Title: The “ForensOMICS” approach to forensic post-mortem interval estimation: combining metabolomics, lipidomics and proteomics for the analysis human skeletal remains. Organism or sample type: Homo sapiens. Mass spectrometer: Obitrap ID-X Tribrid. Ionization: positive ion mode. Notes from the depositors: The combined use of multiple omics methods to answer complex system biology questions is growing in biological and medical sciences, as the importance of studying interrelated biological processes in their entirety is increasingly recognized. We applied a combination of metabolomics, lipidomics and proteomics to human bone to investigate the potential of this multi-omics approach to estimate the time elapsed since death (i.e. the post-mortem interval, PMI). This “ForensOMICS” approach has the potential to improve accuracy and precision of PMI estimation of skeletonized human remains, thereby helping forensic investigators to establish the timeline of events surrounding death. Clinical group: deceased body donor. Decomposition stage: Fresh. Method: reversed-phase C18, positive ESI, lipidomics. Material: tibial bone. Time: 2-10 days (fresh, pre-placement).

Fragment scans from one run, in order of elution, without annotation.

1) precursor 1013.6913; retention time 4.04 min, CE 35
1013.6939	100
1008.5972	7
690.1875	8
578.3296	8
399.8191	7
329.9843	6
322.1803	7
304.7361	7
245.8552	6
245.2461	6
122.0748	5
115.0929	6
113.0061	5
105.9395	4
104.9177	4

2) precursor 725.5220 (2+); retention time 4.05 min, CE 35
1301.9276	8
1212.8666	8
1080.7998	7
1048.6479	7
1005.6156	7
960.5926	9
916.5667	7
855.5151	7
725.5203	13
717.5085	13
717.0062	12
385.3685	10
353.2177	9
342.3452	6
341.3416	11
309.1905	9
283.1757	12
265.1642	6
243.1513	7
221.1383	39
199.1250	12
177.1121	48
173.4583	33
147.3617	13
147.3522	9
147.3421	7
133.0858	100
131.0701	10

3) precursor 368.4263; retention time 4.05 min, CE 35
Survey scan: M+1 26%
368.4259	100
173.4618	2
71.0854	1

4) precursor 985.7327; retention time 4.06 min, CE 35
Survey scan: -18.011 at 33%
985.7272	100
689.4980	5
655.7444	5
484.4328	5
292.3018	5
231.0546	4
206.8124	4
193.9088	3
148.8240	4
140.9679	4
120.1175	4

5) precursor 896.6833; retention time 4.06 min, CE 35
872.9844	85
620.4832	90
509.3799	98
301.8041	97
227.1275	100
162.9409	64
135.9181	62
120.8989	52
119.0855	69
99.9712	43
95.0852	47
94.0153	55

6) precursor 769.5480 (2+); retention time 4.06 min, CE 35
1193.3944	9
1168.8551	9
1125.8224	10
987.5968	10
961.6000	7
960.5902	10
864.3380	7
769.5421	17
761.5325	18
493.3891	20
428.7514	7
385.3685	12
383.2440	21
353.2173	7
341.3429	16
333.7789	9
309.1900	9
283.1760	7
251.6648	8
229.6523	8
221.6396	10
221.1385	40
199.1253	10
177.1122	53
173.4651	32
173.4556	46
134.0894	7
133.0858	100

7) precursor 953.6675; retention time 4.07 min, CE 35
953.6714	100
704.6138	3
435.9204	4
195.0215	3
177.1114	4
169.9515	3
135.1156	2
133.1013	2
133.0856	4
125.8974	2
109.8920	2
109.1011	3
105.9659	2
102.0672	2
95.0854	2

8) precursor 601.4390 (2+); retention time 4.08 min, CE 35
1152.8398	9
1018.4370	9
945.8603	8
664.9656	9
583.5223	9
400.5010	9
280.1996	9
277.8615	8
261.2389	8
253.2734	8
253.0948	7
198.0293	7
189.8125	8
187.0000	8
186.2203	7
177.1120	8
173.4602	100
160.2468	7
133.0858	32
129.7125	5
128.6570	5
125.2412	5
121.6177	5
119.7159	6

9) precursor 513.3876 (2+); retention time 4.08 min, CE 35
968.1077	15
613.9202	15
598.8069	15
547.3347	24
496.3931	28
452.8784	14
384.2359	32
354.3008	13
332.5058	14
328.2044	31
327.2017	33
283.1742	15
261.1347	12
221.1377	19
199.1254	16
178.7247	14
178.1157	14
177.1120	44
173.4656	29
173.4565	72
172.7931	10
165.0821	10
159.4095	10
151.8186	10
142.3082	10
141.1762	11
133.0857	100
118.2730	10

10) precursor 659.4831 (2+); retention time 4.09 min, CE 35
662.4684	100
490.3590	6
173.4582	25

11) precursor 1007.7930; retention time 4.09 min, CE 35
307.6978	100
285.9165	87
283.8696	74
214.9749	85
143.0858	68
113.8392	57

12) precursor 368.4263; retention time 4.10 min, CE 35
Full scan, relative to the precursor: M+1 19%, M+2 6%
368.4258	100
340.8369	1
164.9206	1
71.0854	1

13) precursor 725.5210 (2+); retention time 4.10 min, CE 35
1213.8732	14
1180.3868	9
1168.8540	12
1125.8257	13
1124.8280	10
961.6010	12
916.5737	11
859.2148	10
829.8405	9
676.7539	8
353.2190	18
341.3418	19
309.1905	12
268.9197	9
243.1510	11
221.1388	29
220.9226	8
214.5687	8
201.9383	7
199.1254	11
188.1848	8
177.1123	57
173.4643	57
173.4546	48
134.0892	9
133.0860	100

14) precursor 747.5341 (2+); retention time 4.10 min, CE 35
1421.1094	8
1049.6310	8
1004.6218	11
747.5424	40
730.5414	10
688.4880	8
687.4807	19
562.3442	9
536.1254	7
399.2280	8
371.2315	10
341.3418	7
221.1381	31
207.6385	9
199.1248	8
196.3461	8
192.0047	6
184.0731	25
177.1121	34
177.1045	6
173.4588	100
171.8520	6
155.0990	7
144.2101	6
134.0889	8
133.2620	6
133.0858	85
131.0701	10

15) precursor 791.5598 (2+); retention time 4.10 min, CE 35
1351.0001	8
1301.9319	11
1257.8945	9
1168.8445	8
1092.6649	9
1049.6417	12
1042.9685	7
960.5878	10
816.4767	8
783.5484	12
774.5707	11
386.8774	6
385.3681	15
361.8896	7
341.3418	12
309.1923	10
265.1644	11
222.8922	7
221.1378	20
211.5785	7
209.8188	6
199.1249	8
184.0730	54
182.1725	7
177.1119	52
175.0965	8
173.4600	71
133.0857	100

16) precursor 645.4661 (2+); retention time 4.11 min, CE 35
965.7152	10
872.5443	10
828.5176	14
740.4648	13
460.2857	12
459.2823	15
357.3372	11
352.0493	7
309.1896	11
265.1648	13
243.1505	7
240.9393	7
229.6512	8
221.1383	34
199.1254	7
195.6814	8
193.7585	8
177.1120	43
173.4577	49
148.7198	7
147.3742	11
147.3638	13
147.3549	21
147.3349	9
138.7848	7
134.0890	7
133.0857	100
117.0907	22

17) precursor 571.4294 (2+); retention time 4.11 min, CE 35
904.6970	7
740.4617	11
723.4424	8
696.4329	6
554.4350	30
547.3330	9
530.2181	5
519.4402	7
428.7647	6
428.2618	13
372.2301	7
371.2279	14
353.2178	5
341.3417	15
309.1920	5
283.1756	8
265.1640	8
243.1514	11
221.1382	33
199.1252	11
189.7133	6
177.1120	53
173.4646	28
173.4549	31
134.0893	12
133.0857	100
131.0702	6
117.0908	14

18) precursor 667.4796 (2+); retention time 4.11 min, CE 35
1097.7997	7
1052.7670	10
981.6008	8
916.5679	8
740.4614	8
659.4694	10
658.9639	8
632.4998	7
624.7932	7
615.4998	9
547.3367	7
357.3369	12
351.2525	7
339.2900	9
313.3115	11
309.1909	7
243.1512	10
240.0036	7
229.6519	7
221.1381	19
199.1248	12
177.1121	54
173.4575	38
155.0991	8
147.3597	16
147.3501	10
133.0858	100
131.0701	8

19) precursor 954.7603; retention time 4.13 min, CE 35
861.0463	70
589.4802	74
507.4020	100
493.3904	86
469.8121	63
464.7145	75
364.2900	76
346.1107	73
325.1247	60
217.9102	56
209.9795	54
177.1124	69
151.1125	62
109.1008	71
108.9036	36
107.0852	48
95.0854	67

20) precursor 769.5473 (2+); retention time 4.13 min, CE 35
1345.9626	8
1257.9078	10
1169.8452	9
1092.6652	9
1004.6234	9
761.5348	7
493.3868	10
397.2444	7
385.3689	14
383.2434	15
353.2177	9
341.3420	12
309.1902	9
283.1744	8
282.1920	7
265.1641	9
261.7457	7
243.1516	7
221.6398	8
221.1380	28
199.1250	11
177.1120	53
175.0966	8
173.4647	19
173.4552	23
134.0892	8
133.0857	100
131.0701	10

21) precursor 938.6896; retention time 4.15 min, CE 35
938.6770	100
906.7776	22
876.0121	21
606.1907	22
503.3445	20
471.5238	25
194.1859	19
157.0424	16
133.0858	27
130.1473	21
122.9423	14
110.9612	13
95.0854	15

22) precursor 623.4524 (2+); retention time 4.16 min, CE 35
699.2661	17
595.7517	18
590.3219	15
441.9891	19
197.9917	14
195.8719	14
177.1119	49
173.4643	100
173.4547	81
171.8535	12
168.7966	16
149.5991	11
148.1488	10
133.0857	95
120.7996	9
117.0905	13

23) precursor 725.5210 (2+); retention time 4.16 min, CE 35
1282.6782	8
1077.9435	7
955.8694	7
922.8754	7
500.3527	7
355.8345	6
297.7528	6
281.9391	7
252.7644	6
241.8933	6
236.1096	6
221.1381	7
217.1445	6
177.1120	26
173.4664	23
173.4569	100
138.3959	5
133.0857	36
132.0734	5

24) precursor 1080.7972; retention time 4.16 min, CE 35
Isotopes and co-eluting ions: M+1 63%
682.5076	34
682.4391	32
430.7655	33
325.0773	30
283.1771	29
274.7065	32
247.0678	32
202.9818	28
170.1226	25
133.0858	100
121.8733	23
113.0768	22

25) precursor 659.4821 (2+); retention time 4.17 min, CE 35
1268.6736	5
1066.5793	4
1010.6277	4
834.4830	4
802.9324	4
662.4686	100
506.4267	4
471.8109	4
458.2289	3
424.3343	4
302.3009	3
255.2421	4
235.6181	3
207.0014	3
177.1270	4
173.4646	18
173.4552	22
171.3085	5
168.4886	3
159.5771	3
143.1861	3
133.0861	5

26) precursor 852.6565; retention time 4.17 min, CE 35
817.5733	64
789.5833	71
671.1776	74
477.2855	65
366.7457	54
366.1695	61
333.9623	76
293.2113	100
202.1266	52
168.1566	56
125.0957	45
121.1011	81
118.0274	40
110.0446	40
109.1008	49
99.8757	29
98.9974	28
95.0852	50
93.0697	40

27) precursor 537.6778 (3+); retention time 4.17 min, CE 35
1383.7097	28
797.5121	29
728.2315	31
613.4570	23
566.2756	24
529.3214	27
520.4439	34
519.4383	49
286.8273	24
243.1512	42
222.0110	22
221.1381	42
199.1251	36
198.5463	22
186.4919	26
185.4247	22
177.1121	100
173.4648	81
173.4551	89
147.6805	19
147.3866	23
147.3770	34
147.3683	44
147.3577	93
147.3479	42
147.3383	29
147.3276	20
141.9567	21

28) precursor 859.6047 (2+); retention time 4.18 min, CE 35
859.6017	4
441.2978	100

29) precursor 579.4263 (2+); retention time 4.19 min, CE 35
736.0099	7
696.4416	10
635.3799	9
614.1186	8
595.0498	9
591.3555	15
561.4519	15
450.2791	8
403.3556	7
395.0632	7
357.3368	12
271.7525	6
265.1640	9
221.1387	28
217.9608	7
211.5267	6
203.3387	7
199.1250	10
197.2767	7
177.1121	39
175.0962	7
173.4604	100
154.8944	6
145.3845	6
139.7641	6
133.0858	85
124.0808	6
117.0909	14

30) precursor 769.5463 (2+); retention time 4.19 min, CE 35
1212.8529	16
1116.8583	17
994.5901	16
962.7521	17
724.1138	18
403.8715	16
341.3413	20
321.0262	14
273.6784	14
221.1382	28
199.1252	19
183.3765	11
178.4446	11
177.1119	33
173.4644	100
173.4547	89
161.0055	11
133.0858	87
133.0331	12

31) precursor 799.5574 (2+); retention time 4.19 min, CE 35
1141.6147	8
867.3037	8
799.5670	100
791.5451	12
482.9901	7
464.6552	8
443.8281	7
353.2168	10
350.0516	9
308.0326	7
244.6140	7
242.3060	7
225.8418	8
221.1385	8
210.3259	7
199.1245	6
184.0732	57
177.1120	21
173.4574	70
159.9760	5
157.0160	7
152.1757	5
140.3206	5
134.7891	6
133.0905	5
133.0857	35

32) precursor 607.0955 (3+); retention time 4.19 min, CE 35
1628.2889	16
1298.5768	17
1168.8442	24
857.5729	15
389.8059	14
283.1756	15
221.1382	40
207.0968	12
177.1120	39
174.5762	12
173.4590	100
170.7638	11
149.6674	11
147.9745	11
147.3746	13
147.3635	22
147.3545	35
147.3427	21

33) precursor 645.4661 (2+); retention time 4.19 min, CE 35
1051.3256	11
960.5831	8
805.6205	8
424.8490	8
413.9205	10
221.1385	16
182.7156	7
177.1120	31
173.4600	100
172.0119	7
167.8364	6
144.1933	5
137.3374	6
134.0891	8
133.0858	58
132.5343	6
123.4315	6
117.0908	10

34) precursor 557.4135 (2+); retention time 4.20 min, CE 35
877.6693	16
639.9044	20
633.6561	20
366.9080	15
233.7477	15
226.4163	14
221.1378	15
177.1121	47
173.4637	83
173.4543	49
170.4975	13
149.7747	12
134.0889	22
133.1964	13
133.0858	100
118.1986	10
117.0907	17
107.3965	9
105.2747	10

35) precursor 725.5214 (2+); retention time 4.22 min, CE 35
1170.8547	7
1169.8582	7
1037.7666	7
1005.6198	6
961.5956	6
917.5671	10
916.5676	7
718.0091	8
717.5092	21
691.5125	10
427.2690	8
397.2422	7
385.3684	14
342.3457	10
341.3419	13
309.1903	7
297.3152	7
283.1757	8
243.6530	7
221.1384	29
199.1253	7
178.1156	10
177.1121	46
175.0963	7
173.4580	41
134.0892	16
133.0858	100
131.0701	8

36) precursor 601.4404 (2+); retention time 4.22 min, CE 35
731.0502	9
609.3902	8
592.7303	9
417.2594	10
334.0238	9
313.3103	12
274.5541	9
265.1652	9
221.1382	21
199.1245	10
185.5880	8
178.1156	13
177.1120	48
175.0971	9
173.4595	78
167.1344	8
161.1438	7
134.0891	15
133.0857	100
130.3446	7
129.2633	6
126.4213	7
117.0907	15
115.9740	6
115.2248	6
112.9612	6
110.8488	6

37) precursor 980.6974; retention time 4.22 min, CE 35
980.6923	100
941.2982	36
705.8810	30
615.4979	54
611.4609	30
570.2909	32
557.0142	31
495.1459	29
434.6600	32
285.0081	29
257.7768	27
139.9763	26
139.9572	24
133.0863	27
121.1010	22
109.1010	29

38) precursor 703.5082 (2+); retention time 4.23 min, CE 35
1213.8809	14
1124.8198	14
1092.6648	9
916.5706	11
882.1614	10
872.5479	11
869.6256	10
646.6331	11
562.4034	9
499.7784	9
488.8527	10
397.2438	11
341.3409	11
329.2477	10
309.1907	14
265.1632	10
246.7848	8
245.0943	9
221.6402	10
221.1383	36
207.6385	10
199.1252	19
196.3150	9
177.1120	58
175.0961	14
173.4622	100
161.1170	9
133.0858	94

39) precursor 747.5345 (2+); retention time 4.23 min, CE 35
1472.0831	14
1154.3724	13
931.0653	15
479.4694	13
347.8441	15
291.5305	12
245.2024	11
239.5950	11
221.1385	15
198.6655	12
188.8200	11
180.5151	10
177.1120	55
173.4602	93
163.8364	11
162.2521	12
159.3525	10
147.3841	17
147.3748	24
147.3644	20
147.3549	41
147.3444	21
137.5125	11
133.0857	100
128.5913	10
127.0939	9

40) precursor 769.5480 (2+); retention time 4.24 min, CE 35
1497.6658	6
1389.9785	8
1345.9465	7
1256.9038	13
1124.8204	9
1081.8007	9
916.5610	8
872.5421	7
769.5444	17
761.5372	8
756.0585	8
385.3697	10
341.3418	24
315.2278	7
309.1905	9
283.1743	8
265.1642	6
251.6648	8
251.6035	6
221.1382	25
199.1251	14
177.1120	51
175.0966	10
173.4610	82
161.1170	9
155.0996	7
133.0857	100
131.0701	7

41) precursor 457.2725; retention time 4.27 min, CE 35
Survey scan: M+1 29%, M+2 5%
457.2746	100
355.6551	16
203.8261	15
160.9586	15
97.9176	14

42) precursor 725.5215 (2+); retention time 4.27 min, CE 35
1170.8531	11
1126.8218	9
962.5896	10
727.5094	12
718.0106	15
632.6353	11
544.7715	8
493.3911	9
386.3723	11
385.3691	10
348.9300	8
283.1742	10
221.1386	24
209.0600	7
178.1161	9
177.1121	43
173.4587	70
170.6040	6
160.5618	6
134.0892	19
133.0858	100
131.0699	9
126.4357	5

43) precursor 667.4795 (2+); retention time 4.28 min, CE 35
962.6006	9
669.4165	14
633.5085	32
616.5011	13
615.4982	90
534.4218	15
533.4203	90
505.3904	11
494.3887	8
493.3891	68
353.2688	13
351.2534	34
347.6627	8
340.2926	9
339.2897	100
337.2731	11
295.2253	11
277.2159	21
259.2056	8
221.1382	12
177.1120	20
173.4624	39
149.1322	13
147.3615	21
147.3506	12
135.1167	13
133.0858	55
121.1011	10

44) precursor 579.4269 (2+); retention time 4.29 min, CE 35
1008.7354	7
965.7174	6
740.4639	8
723.4357	8
696.4389	7
591.3599	7
571.4156	7
570.9113	7
562.4553	11
561.4513	56
547.3322	7
357.3367	10
327.1996	6
313.3099	12
311.2582	19
309.1901	9
265.1638	7
221.6408	7
221.1383	34
199.1254	15
177.1120	56
175.0966	9
173.4668	9
173.4575	55
133.0858	100
131.0702	7
124.0804	7
117.0908	12

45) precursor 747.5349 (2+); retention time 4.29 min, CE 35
1320.6545	9
1126.8251	15
768.0740	9
749.5384	53
740.0150	12
517.3616	23
510.6602	9
385.3680	10
222.1418	12
221.1380	13
209.7849	7
199.6261	8
186.9882	8
184.0733	38
177.1119	42
175.0960	10
173.4595	100
140.2270	7
134.0889	16
133.0857	85
132.7400	7

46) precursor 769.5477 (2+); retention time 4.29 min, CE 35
1232.4293	9
1196.8851	8
1075.8143	8
769.5446	11
485.8033	8
431.6566	8
329.5759	8
323.0712	9
221.1390	19
192.0272	9
177.1119	27
173.4591	100
139.7693	6
135.3788	5
133.0858	85

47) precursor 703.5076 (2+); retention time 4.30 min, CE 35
763.1837	8
705.5104	26
696.5010	13
518.3644	15
463.4913	7
458.4170	7
412.6912	6
385.3690	9
342.8610	6
341.3425	11
283.1758	11
248.6147	7
243.1514	8
233.1623	6
222.1417	10
221.1382	19
185.0788	6
184.0732	22
178.1154	11
177.1120	55
175.0968	8
173.4586	80
160.3854	6
155.2350	5
146.0668	5
134.0892	16
133.0858	100
129.1774	5

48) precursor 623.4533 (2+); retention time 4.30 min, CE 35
1150.9023	17
959.0764	14
823.8862	16
607.5147	43
590.5629	14
589.4802	25
561.4490	37
398.7396	13
357.3367	24
335.2591	14
314.3144	14
311.2576	28
309.1906	15
307.9430	14
299.2944	49
241.2532	19
221.6404	13
221.4509	13
221.1390	26
216.4343	11
197.8776	12
177.1120	55
175.0969	16
173.4648	86
173.4550	91
134.0889	15
133.0858	100
117.0908	33

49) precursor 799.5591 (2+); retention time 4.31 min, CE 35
1343.1334	8
1202.2352	7
1184.8480	8
1181.7227	7
1096.7872	7
1048.6470	7
987.6048	7
961.5913	6
960.5968	8
799.5668	100
791.5425	10
373.7754	7
357.3367	8
353.2169	6
313.3094	15
309.1920	7
283.1763	8
259.1699	6
229.6514	11
227.1289	7
223.1545	7
221.1384	15
199.1248	7
184.0733	97
177.1121	41
173.4638	38
173.4543	26
133.0858	81

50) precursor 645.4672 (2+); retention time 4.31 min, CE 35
1206.9264	7
1053.7722	11
965.7236	8
821.9105	7
642.5417	6
637.4573	8
558.3857	14
516.8155	10
508.4239	7
458.6625	7
358.3416	6
358.2478	6
353.2160	11
327.2013	6
314.3126	7
313.3087	7
277.7031	6
221.6398	8
221.1383	21
199.6273	9
199.1258	8
177.1121	34
173.4611	67
155.0989	12
134.0890	11
133.0858	100
131.0701	7
117.0907	14

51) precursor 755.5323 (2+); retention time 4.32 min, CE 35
1458.5323	8
1185.8422	12
1153.4763	8
932.9751	8
765.0441	8
748.0195	8
703.5439	10
683.4058	8
518.5836	7
515.9116	7
427.3055	10
357.3367	10
353.2200	8
313.3095	12
283.1757	14
265.1649	7
243.1507	8
240.4636	7
238.2509	7
221.1380	30
199.1254	8
184.0734	27
178.1156	9
177.1120	63
173.4631	100
173.4535	35
134.0890	11
133.0858	86
